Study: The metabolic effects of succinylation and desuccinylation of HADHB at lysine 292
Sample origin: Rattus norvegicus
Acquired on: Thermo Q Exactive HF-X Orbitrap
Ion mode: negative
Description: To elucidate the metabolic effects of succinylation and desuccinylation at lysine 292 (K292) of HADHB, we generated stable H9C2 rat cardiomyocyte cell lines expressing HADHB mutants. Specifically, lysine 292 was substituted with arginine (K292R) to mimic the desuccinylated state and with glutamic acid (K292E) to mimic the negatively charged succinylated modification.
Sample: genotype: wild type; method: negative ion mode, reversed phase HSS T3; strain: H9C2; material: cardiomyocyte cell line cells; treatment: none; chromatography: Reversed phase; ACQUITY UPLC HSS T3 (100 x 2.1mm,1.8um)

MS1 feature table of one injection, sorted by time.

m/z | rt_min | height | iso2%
357.2272 | 6.50 | 8.2e5 | -
265.0905 | 6.50 | 7.5e5 | -
398.2642 | 6.50 | 7.2e5 | -
850.5925 | 6.50 | 5.7e5 | -
372.2793 | 6.50 | 5.6e5 | -
892.6075 | 6.50 | 5.5e5 | -
327.2158 | 6.51 | 3.4e6 | -
242.2119 | 6.51 | 3.1e6 | -
403.3621 | 6.51 | 2.4e6 | -
400.3405 | 6.51 | 2.3e6 | -
526.4816 | 6.51 | 2.3e6 | -
267.1601 | 6.51 | 2.1e6 | -
293.1586 | 6.51 | 1.6e6 | -
197.0959 | 6.51 | 1.4e6 | -
725.5244 | 6.51 | 1.1e6 | -
408.2512 | 6.51 | 1.1e6 | -
315.1738 | 6.51 | 1.1e6 | -
425.0527 | 6.51 | 9.5e5 | -
435.0011 | 6.51 | 7.2e5 | -
702.5462 | 6.51 | 7.1e5 | -
287.2229 | 6.51 | 5.7e5 | -
251.1127 | 6.51 | 5.2e5 | -
311.2228 | 6.53 | 5.2e6 | -
253.1433 | 6.53 | 1.5e6 | -
241.1440 | 6.53 | 1.4e6 | -
181.1590 | 6.53 | 1.4e6 | -
414.3582 | 6.53 | 1.3e6 | -
239.0764 | 6.53 | 1.3e6 | -
253.1805 | 6.53 | 1.1e6 | -
333.1185 | 6.53 | 8.7e5 | -
434.3201 | 6.53 | 6.1e5 | -
859.5306 | 6.53 | 5.3e5 | -
117.9323 | 6.53 | 5.2e5 | -
75.5597 | 6.53 | 4.4e5 | -
263.1647 | 6.54 | 3.7e6 | -
253.2171 | 6.54 | 9.7e5 | -
834.5254 | 6.54 | 8.0e5 | -
283.1543 | 6.54 | 7.4e5 | -
530.2825 | 6.54 | 7.3e5 | -
326.1094 | 6.54 | 6.3e5 | -
